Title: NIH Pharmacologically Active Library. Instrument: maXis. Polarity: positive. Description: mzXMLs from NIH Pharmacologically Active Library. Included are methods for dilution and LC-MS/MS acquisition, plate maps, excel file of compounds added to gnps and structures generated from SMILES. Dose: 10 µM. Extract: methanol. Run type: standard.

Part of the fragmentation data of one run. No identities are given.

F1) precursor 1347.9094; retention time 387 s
++++ (over 60%):
685.438
+++ (25 to 60%):
686.438
++ (5 to 25%):
687.438 / 685.523 / 663.441 / 685.058
+ (up to 5%):
344.230 / 683.481 / 227.951 / 250.175 / 855.602 / 664.451 / 541.164 / 688.455 / 376.260 / 684.897 / 690.303 / 444.736 / 549.633 / 573.578 / 817.895 / 585.291 / 684.829 / 932.611 / 76.893 / 687.942 / 644.892 / 513.890 / 704.484 / 807.636 / 1027.974 / 655.942 / 663.487 / 685.290 / 556.373 / 684.980

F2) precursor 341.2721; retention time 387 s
++++ (over 60%):
145.054 / 172.113 / 131.962 / 122.100 / 338.128 / 98.974 / 109.099 / 135.080 / 203.028 / 223.105 / 277.042 / 291.361 / 297.333 / 314.108 / 182.025 / 142.983 / 230.086 / 239.161
+++ (25 to 60%):
237.784 / 254.884 / 140.932 / 309.179 / 286.179
++ (5 to 25%):
206.156 / 223.132

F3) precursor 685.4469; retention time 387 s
++++ (over 60%):
339.087 / 650.397 / 126.064 / 228.224 / 610.808 / 328.254 / 358.243 / 302.233 / 628.106 / 220.145 / 393.340 / 356.257 / 434.860 / 624.226 / 257.963 / 495.279 / 507.704 / 516.302 / 525.445 / 683.797 / 309.212 / 379.250 / 422.715 / 453.369 / 549.441 / 614.335 / 343.105 / 394.845 / 564.755
+++ (25 to 60%):
219.856 / 262.922 / 266.942 / 415.787 / 565.758 / 627.836 / 303.747

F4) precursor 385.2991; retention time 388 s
++++ (over 60%):
181.050 / 49.064 / 207.172 / 240.119 / 201.070 / 109.067 / 264.085 / 267.850 / 115.079 / 186.918 / 233.057 / 103.037 / 109.103 / 155.083 / 153.055 / 137.042 / 211.008 / 257.155 / 328.935 / 258.282 / 213.124 / 179.025
+++ (25 to 60%):
135.046 / 197.066 / 229.130 / 309.197 / 341.250 / 181.017 / 315.181 / 253.257 / 368.334 / 268.972 / 359.144 / 281.231 / 235.741 / 259.083

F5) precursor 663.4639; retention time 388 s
++++ (over 60%):
495.267 / 551.329 / 439.203 / 383.141
+++ (25 to 60%):
496.268 / 327.075 / 440.205 / 497.272
++ (5 to 25%):
552.329 / 607.396 / 384.149 / 608.387 / 328.076 / 251.044 / 309.210 / 610.420 / 441.207 / 379.210 / 147.112 / 128.948 / 364.839 / 478.930 / 156.076 / 287.207 / 123.833 / 244.127 / 353.213 / 244.967 / 339.733 / 388.272 / 397.213 / 442.205 / 609.401 / 143.932 / 262.932 / 345.217

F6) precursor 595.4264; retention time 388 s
++++ (over 60%):
309.203
++ (5 to 25%):
310.206 / 350.208 / 273.262 / 310.244 / 438.270 / 115.861 / 331.217 / 111.039 / 259.204 / 293.802 / 512.113 / 155.061 / 519.767 / 251.183 / 309.088 / 236.185 / 280.154 / 421.198 / 482.276 / 311.251 / 312.241 / 498.340 / 282.903 / 191.146 / 370.150 / 378.200 / 243.126 / 399.884 / 434.711 / 268.091 / 291.218 / 325.196 / 411.246 / 509.379 / 213.063

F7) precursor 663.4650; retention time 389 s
++++ (over 60%):
495.266
+++ (25 to 60%):
551.328 / 439.202 / 383.139 / 663.466 / 327.076 / 552.326 / 496.265
++ (5 to 25%):
607.383 / 441.198 / 608.398 / 440.199 / 384.142 / 328.077 / 497.278 / 376.235 / 553.342 / 313.213 / 495.957 / 251.044 / 370.388 / 329.072 / 307.115 / 485.495 / 658.866
+ (up to 5%):
309.978 / 653.711 / 164.109 / 377.311 / 437.800 / 551.406 / 275.091 / 481.259 / 176.930 / 208.041 / 309.207

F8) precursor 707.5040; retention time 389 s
++++ (over 60%):
607.403 / 551.335 / 495.276 / 376.254 / 439.234 / 441.217 / 458.695
+++ (25 to 60%):
409.251 / 266.923 / 73.104 / 441.259 / 690.021 / 389.320 / 453.238 / 117.103 / 360.848 / 629.174 / 683.231 / 346.290 / 307.198 / 344.042 / 575.405 / 334.719 / 692.261 / 705.055 / 329.134 / 362.108 / 552.329 / 705.895 / 107.969 / 308.113 / 316.994 / 695.406 / 147.085 / 440.223 / 512.375

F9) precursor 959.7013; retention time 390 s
++++ (over 60%):
297.238
+++ (25 to 60%):
685.434 / 686.440
++ (5 to 25%):
687.431 / 384.064 / 573.321 / 538.270 / 298.240 / 429.890 / 534.826 / 625.844 / 207.757 / 315.253 / 349.390 / 686.612 / 376.246 / 688.415 / 132.152 / 474.676 / 582.757 / 604.147 / 300.175 / 307.006 / 309.214 / 687.479 / 596.589 / 619.051 / 706.022 / 553.017 / 168.165 / 293.161 / 686.043
+ (up to 5%):
710.912 / 944.679 / 299.200 / 346.772

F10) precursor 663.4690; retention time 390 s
++++ (over 60%):
663.466
+++ (25 to 60%):
495.265 / 439.201 / 551.329 / 496.267
++ (5 to 25%):
383.141 / 552.329 / 327.076 / 440.202 / 607.389 / 441.209 / 384.141 / 376.241 / 328.077
+ (up to 5%):
251.040 / 252.052 / 497.270 / 377.245 / 218.922 / 609.392 / 148.117 / 608.383 / 621.430 / 191.967 / 478.260 / 140.913 / 182.923 / 265.128 / 351.286 / 449.986 / 473.961 / 507.405 / 185.983 / 293.717 / 465.240 / 308.107

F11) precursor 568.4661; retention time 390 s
++++ (over 60%):
368.354 / 311.293
++ (5 to 25%):
123.117 / 394.370 / 369.357 / 128.105 / 312.301 / 102.092 / 313.308 / 328.301 / 240.135 / 201.228 / 137.131 / 304.192 / 147.121 / 158.969 / 490.357 / 95.087 / 566.398 / 486.364 / 106.106 / 363.180 / 370.370 / 107.086 / 162.943 / 177.049 / 103.099 / 185.232 / 280.161 / 290.211 / 450.433 / 470.954 / 514.481 / 241.138 / 373.848 / 180.167

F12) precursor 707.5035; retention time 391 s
++++ (over 60%):
495.267 / 383.142 / 607.388 / 551.336 / 439.199 / 496.263 / 75.085
+++ (25 to 60%):
440.205 / 553.349 / 479.318 / 538.769 / 683.939 / 132.988 / 201.067 / 441.263 / 326.842 / 353.042 / 663.480 / 566.905 / 661.439 / 228.958 / 236.865 / 378.243 / 488.825 / 552.331 / 309.197 / 355.279 / 377.157 / 413.256 / 608.397 / 663.413 / 414.199 / 360.217 / 440.106 / 235.146 / 473.445

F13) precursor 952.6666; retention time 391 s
++++ (over 60%):
685.431
+++ (25 to 60%):
686.421
++ (5 to 25%):
686.438 / 687.459 / 825.540 / 321.078 / 515.814 / 600.006 / 329.153 / 462.017 / 553.129 / 569.823 / 687.504 / 435.114 / 805.009 / 342.884 / 663.462 / 381.032 / 594.161 / 691.214 / 493.907 / 703.423 / 289.140 / 291.207 / 287.154 / 350.883 / 105.030 / 685.230 / 664.421 / 900.569 / 674.039 / 726.653 / 291.185 / 293.178 / 548.314 / 603.380

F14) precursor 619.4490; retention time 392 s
++++ (over 60%):
437.220 / 437.230 / 536.839
+++ (25 to 60%):
390.027 / 241.296 / 578.158 / 294.221 / 477.794 / 376.244 / 190.154 / 262.113 / 293.901 / 340.397 / 541.636 / 617.353 / 487.334 / 388.707 / 531.489 / 580.342 / 302.766 / 389.281 / 472.704 / 517.750 / 539.841 / 610.794 / 605.625 / 244.951 / 439.696 / 498.104 / 505.335 / 559.381 / 304.028 / 481.036 / 499.491 / 599.386 / 611.502

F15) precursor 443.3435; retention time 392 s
++++ (over 60%):
352.671
+++ (25 to 60%):
180.142 / 278.080 / 147.121 / 345.165 / 175.153 / 203.916 / 268.929 / 221.127 / 353.673 / 118.978 / 376.465 / 354.239 / 121.093 / 233.057 / 306.379 / 151.145 / 209.830 / 283.157
++ (5 to 25%):
291.089 / 298.178 / 359.238 / 325.666 / 403.202 / 401.198 / 220.938 / 373.193 / 48.898 / 206.108 / 407.943 / 319.070 / 387.700

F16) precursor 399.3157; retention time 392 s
++++ (over 60%):
399.310
+++ (25 to 60%):
218.189 / 352.682 / 324.654
++ (5 to 25%):
138.060 / 209.018 / 313.002 / 258.900 / 185.113 / 160.080 / 278.076 / 160.985 / 335.112 / 342.232 / 230.062 / 244.124 / 133.059 / 147.113 / 54.943 / 98.960 / 391.057 / 182.001 / 242.850 / 147.137 / 121.025 / 144.963 / 362.748 / 369.928 / 141.929 / 258.049 / 313.107

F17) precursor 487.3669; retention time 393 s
++++ (over 60%):
346.201 / 377.183 / 270.865 / 172.973 / 201.126 / 258.948 / 368.808 / 438.825 / 190.101 / 347.226 / 259.134 / 390.200 / 415.183 / 178.126 / 179.033 / 133.036 / 293.164 / 309.200 / 317.209 / 221.939
+++ (25 to 60%):
241.073 / 372.014 / 351.189 / 355.165 / 443.360 / 145.114 / 479.431 / 247.923 / 297.058 / 442.217 / 287.184
++ (5 to 25%):
288.697

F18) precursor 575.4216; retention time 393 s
++++ (over 60%):
516.314 / 268.920 / 393.209 / 491.239 / 188.150 / 379.200 / 291.123 / 328.030 / 464.935 / 359.208 / 562.832 / 399.482 / 347.855 / 572.355
+++ (25 to 60%):
337.075 / 463.794 / 511.470 / 394.202 / 517.306 / 573.563 / 366.125 / 403.186 / 426.862 / 249.153 / 309.725 / 356.685 / 439.313 / 396.932 / 399.923 / 573.353 / 352.189 / 336.392 / 412.167 / 571.282 / 571.482 / 412.697

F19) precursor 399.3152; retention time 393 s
++++ (over 60%):
168.136 / 146.942 / 352.681 / 211.049 / 397.273 / 213.054 / 354.085 / 148.118 / 324.141 / 147.116 / 359.163 / 257.078 / 296.304 / 98.974 / 251.070 / 191.132 / 239.063
+++ (25 to 60%):
163.070 / 261.169 / 277.062 / 327.122 / 356.287 / 200.033 / 218.186 / 355.229 / 340.184 / 307.721 / 279.066 / 382.353 / 381.292 / 299.103 / 314.846
++ (5 to 25%):
324.238 / 397.245 / 175.045 / 146.996

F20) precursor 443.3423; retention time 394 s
++++ (over 60%):
352.684
+++ (25 to 60%):
187.035 / 113.138 / 353.682 / 266.104 / 354.183 / 266.156 / 184.883 / 147.084 / 354.666 / 208.136 / 168.105 / 308.714 / 155.068 / 264.043 / 278.083 / 366.705 / 133.084 / 173.128 / 253.092 / 441.129 / 342.037 / 161.916
++ (5 to 25%):
233.915 / 262.045 / 353.131 / 425.897 / 355.217 / 230.065 / 270.901 / 368.036

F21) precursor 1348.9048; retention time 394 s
++++ (over 60%):
685.435 / 686.436
++ (5 to 25%):
687.437
+ (up to 5%):
156.985 / 609.379 / 666.464 / 639.067 / 684.894 / 604.734 / 688.435 / 166.985 / 472.908 / 684.035 / 488.582 / 831.825 / 135.002 / 496.258 / 648.064 / 704.515 / 362.183 / 418.218 / 580.663 / 618.833 / 684.980 / 685.740 / 703.409 / 462.282 / 529.784 / 682.331 / 1009.381 / 627.562 / 675.480 / 686.661 / 828.120 / 607.753 / 644.856

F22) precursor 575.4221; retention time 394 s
++++ (over 60%):
393.201 / 293.178
+++ (25 to 60%):
189.126 / 323.941 / 170.893 / 155.960 / 280.158 / 205.078 / 137.945 / 333.205 / 558.102 / 214.128 / 344.341 / 309.200 / 323.218 / 366.815 / 132.042 / 134.097 / 149.005 / 219.066 / 349.176 / 451.853 / 493.279 / 534.315 / 539.268 / 237.975 / 298.095 / 363.939 / 383.237 / 488.688 / 545.799 / 338.157 / 475.252 / 268.085 / 346.220 / 216.133

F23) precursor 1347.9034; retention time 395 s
++++ (over 60%):
685.433
+++ (25 to 60%):
686.440
++ (5 to 25%):
687.445 / 664.437 / 687.003
+ (up to 5%):
303.210 / 683.314 / 688.441 / 517.882 / 243.940 / 501.103 / 685.348 / 295.021 / 408.137 / 570.525 / 688.709 / 969.783 / 435.068 / 616.246 / 684.412 / 909.591 / 648.227 / 839.379 / 226.953 / 301.217 / 413.300 / 726.448 / 68.919 / 244.139 / 687.728 / 777.598 / 584.006 / 656.783 / 690.249 / 379.262 / 498.731

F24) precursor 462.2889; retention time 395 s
++++ (over 60%):
162.127 / 126.066
+++ (25 to 60%):
290.131 / 223.052 / 180.140 / 220.116 / 350.153 / 165.151 / 149.100 / 434.072 / 290.105 / 352.147 / 339.175 / 403.306 / 190.125 / 211.115 / 218.116 / 231.117 / 275.837 / 163.114 / 209.113 / 161.926 / 259.169 / 459.364 / 462.294 / 176.102 / 296.178 / 246.143 / 267.085 / 145.076 / 266.990 / 308.144 / 337.206 / 402.263 / 405.123 / 181.124

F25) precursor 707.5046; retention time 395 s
++++ (over 60%):
707.497
+++ (25 to 60%):
439.201 / 607.384 / 551.315 / 663.455
++ (5 to 25%):
496.278 / 682.404 / 311.781 / 677.691 / 607.437 / 687.467 / 174.982 / 161.099 / 379.239 / 383.234 / 255.943 / 495.267 / 372.237 / 123.868 / 307.093 / 498.278 / 497.265 / 659.254 / 663.420 / 552.366 / 629.064 / 286.233 / 441.196 / 468.913 / 554.365 / 663.503 / 268.176 / 368.269 / 385.149 / 431.303 / 237.116

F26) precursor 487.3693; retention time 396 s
++++ (over 60%):
189.153 / 431.352 / 301.089 / 388.900 / 471.956 / 158.959 / 359.122 / 305.155 / 344.873 / 327.738 / 243.130 / 369.837 / 385.426 / 183.020 / 202.034 / 414.223 / 484.377 / 358.270 / 439.263 / 473.532 / 485.539 / 300.937
+++ (25 to 60%):
141.034 / 440.340 / 179.924 / 218.860 / 289.763 / 255.002 / 352.372 / 369.940 / 384.177 / 391.011 / 423.063 / 311.279 / 484.947 / 458.469

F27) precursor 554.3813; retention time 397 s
++++ (over 60%):
551.333 / 179.068 / 195.059 / 392.153 / 393.237 / 67.965 / 127.946 / 161.064 / 175.074 / 301.138 / 117.960 / 279.080 / 262.139 / 309.218 / 334.205 / 365.247 / 269.093 / 289.133 / 369.366 / 383.834 / 269.946 / 380.309 / 105.069 / 131.085 / 173.023 / 234.146 / 364.946 / 463.473 / 552.347 / 177.155 / 552.497
+++ (25 to 60%):
236.932 / 189.159 / 282.040 / 373.036 / 445.698

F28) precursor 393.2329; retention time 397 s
++++ (over 60%):
305.049
+++ (25 to 60%):
147.113 / 221.130 / 223.138 / 129.987 / 182.896 / 171.073 / 132.095 / 229.190 / 119.069 / 126.044 / 153.058 / 78.915 / 277.121 / 148.114 / 181.086 / 212.964 / 149.026 / 317.224 / 186.801 / 251.022
++ (5 to 25%):
190.915 / 186.978 / 155.034 / 232.981 / 189.175 / 249.084 / 314.204 / 375.145 / 353.180 / 391.400

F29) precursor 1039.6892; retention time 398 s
++++ (over 60%):
685.435
+++ (25 to 60%):
376.317 / 686.445 / 375.255
++ (5 to 25%):
377.308 / 377.229 / 382.163 / 549.124 / 194.121 / 607.404 / 250.168 / 378.243 / 534.034 / 687.439 / 370.288 / 685.292 / 306.114 / 374.321 / 663.466 / 675.341 / 378.305 / 502.828 / 546.902 / 233.787 / 263.167 / 375.315 / 551.332 / 377.268 / 454.802 / 687.639 / 698.637 / 264.962 / 373.247 / 726.663 / 381.101 / 426.147

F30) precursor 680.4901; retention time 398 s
++++ (over 60%):
439.200 / 551.327 / 383.141 / 495.263
+++ (25 to 60%):
607.380 / 608.377 / 517.582 / 388.243 / 305.912 / 440.204 / 663.433 / 312.272 / 131.090 / 441.225 / 678.414 / 189.066 / 385.169 / 523.271 / 513.249 / 327.230 / 383.222 / 384.148 / 449.289 / 307.107 / 369.760 / 371.193 / 552.332 / 575.958
++ (5 to 25%):
327.082 / 464.995 / 361.188 / 383.169 / 202.968 / 454.340 / 460.277 / 155.054

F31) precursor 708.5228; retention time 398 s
++++ (over 60%):
388.243 / 495.261 / 551.328
+++ (25 to 60%):
439.186 / 663.469 / 439.213 / 552.337 / 376.820 / 185.969 / 551.379 / 607.393 / 389.259
++ (5 to 25%):
202.121 / 251.070 / 527.985 / 315.111 / 327.072 / 341.268 / 699.432 / 106.134 / 260.189 / 267.860 / 301.832 / 589.309 / 663.405 / 305.084 / 384.156 / 395.850 / 450.855 / 553.334 / 554.285 / 332.221 / 356.148 / 359.808 / 454.208 / 608.388

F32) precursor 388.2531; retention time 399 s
++++ (over 60%):
148.112 / 176.108 / 276.121 / 121.103
+++ (25 to 60%):
328.224 / 277.121 / 167.107 / 177.107 / 111.044 / 131.080 / 194.121 / 149.095 / 134.092 / 149.020
++ (5 to 25%):
195.117 / 157.904 / 133.089 / 216.099 / 106.066 / 91.053 / 94.071 / 139.115 / 211.141 / 326.273 / 122.105 / 128.875 / 166.121 / 194.085 / 208.041 / 128.061 / 84.976 / 102.055 / 150.107 / 212.126 / 269.031 / 51.896

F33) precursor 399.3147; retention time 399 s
++++ (over 60%):
186.980 / 297.161 / 353.688 / 166.019 / 236.913 / 396.344 / 89.883 / 281.248 / 172.965 / 249.929 / 225.009 / 344.666 / 210.124 / 296.853 / 257.177
+++ (25 to 60%):
246.077 / 259.294 / 278.086 / 330.229 / 208.041 / 396.468 / 95.894 / 205.143 / 358.142 / 175.833 / 254.147 / 176.843 / 319.180 / 359.831 / 396.405 / 386.869

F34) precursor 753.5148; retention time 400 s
++++ (over 60%):
388.246
+++ (25 to 60%):
389.247
++ (5 to 25%):
712.383 / 685.438 / 329.210 / 710.388 / 194.110 / 150.088 / 711.375 / 276.117 / 709.384 / 191.247 / 148.112 / 345.180 / 146.128 / 228.215 / 476.320 / 257.765 / 340.059 / 435.080 / 176.108 / 184.891 / 302.219 / 322.781 / 328.213 / 434.114 / 751.508 / 94.063 / 187.065 / 285.093 / 213.130 / 442.284 / 136.907 / 484.359 / 247.127 / 387.202

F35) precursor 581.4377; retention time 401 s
++++ (over 60%):
302.208
+++ (25 to 60%):
303.212
++ (5 to 25%):
304.205 / 301.139 / 302.155 / 326.090 / 426.139 / 189.811 / 386.764 / 428.765 / 129.899 / 134.092 / 261.031 / 210.067 / 245.082 / 351.178
+ (up to 5%):
203.993 / 228.245 / 139.937 / 265.150 / 344.223 / 439.205 / 524.160 / 191.080 / 325.243 / 298.096 / 200.098 / 537.190 / 215.104 / 414.989 / 398.131 / 549.344 / 207.903 / 291.789 / 550.978 / 203.042

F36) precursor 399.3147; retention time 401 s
++++ (over 60%):
399.309
++ (5 to 25%):
146.027 / 264.037 / 302.213 / 247.109 / 347.881 / 158.994 / 354.663 / 185.015 / 170.953 / 357.999 / 176.978 / 241.154 / 141.960 / 122.098 / 217.103 / 384.657 / 217.188 / 326.853 / 355.270 / 396.361 / 259.102 / 179.878 / 280.068 / 147.111 / 366.350
+ (up to 5%):
181.808 / 370.802 / 231.059 / 368.315

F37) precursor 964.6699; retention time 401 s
++++ (over 60%):
685.437
+++ (25 to 60%):
686.440
++ (5 to 25%):
687.433 / 302.210 / 688.440
+ (up to 5%):
685.246 / 190.093 / 646.541 / 496.329 / 224.929 / 586.202 / 286.998 / 303.885 / 304.302 / 586.693 / 303.218 / 649.931 / 304.212 / 305.303 / 502.815 / 225.057 / 694.698 / 484.311 / 664.051 / 682.264 / 682.409 / 727.463 / 385.243 / 596.039 / 610.696 / 682.711 / 685.151 / 898.372 / 301.162 / 686.351 / 777.260

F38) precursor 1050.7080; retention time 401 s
++++ (over 60%):
388.250 / 686.437
+++ (25 to 60%):
685.430 / 390.292 / 389.253 / 262.173 / 392.319 / 257.117 / 386.306 / 687.440 / 132.104 / 242.150
++ (5 to 25%):
507.207 / 243.937 / 513.849 / 174.127 / 226.957 / 390.228 / 383.195 / 388.399 / 393.324 / 546.093 / 80.895 / 391.209 / 393.201 / 469.926 / 544.773 / 624.570 / 672.051 / 371.166 / 193.005 / 374.302 / 385.180 / 758.350 / 270.977 / 387.285

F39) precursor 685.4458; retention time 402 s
++++ (over 60%):
552.314 / 283.271 / 617.616 / 650.331 / 683.938 / 117.019 / 306.198 / 683.438 / 365.775 / 217.930 / 439.234 / 671.787 / 131.088 / 600.020 / 638.408 / 294.368 / 373.686 / 440.200 / 514.901 / 337.206 / 346.138 / 621.316 / 577.828 / 655.371 / 218.127 / 328.074 / 337.089 / 596.078 / 661.197 / 678.432 / 385.154 / 556.138 / 592.289 / 653.569
+++ (25 to 60%):
222.877 / 335.859

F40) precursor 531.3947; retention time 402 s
++++ (over 60%):
293.202 / 194.115 / 238.141 / 529.390 / 529.335 / 244.096 / 345.176 / 384.228 / 325.024 / 217.963 / 357.261 / 274.936 / 305.173 / 106.958 / 320.194 / 493.354 / 190.948 / 196.189 / 356.783
+++ (25 to 60%):
127.040 / 370.181 / 427.945 / 404.498 / 501.820 / 529.445 / 283.144 / 309.120 / 377.149 / 524.306 / 491.115 / 470.742 / 240.052 / 292.133 / 383.214 / 404.358 / 376.940
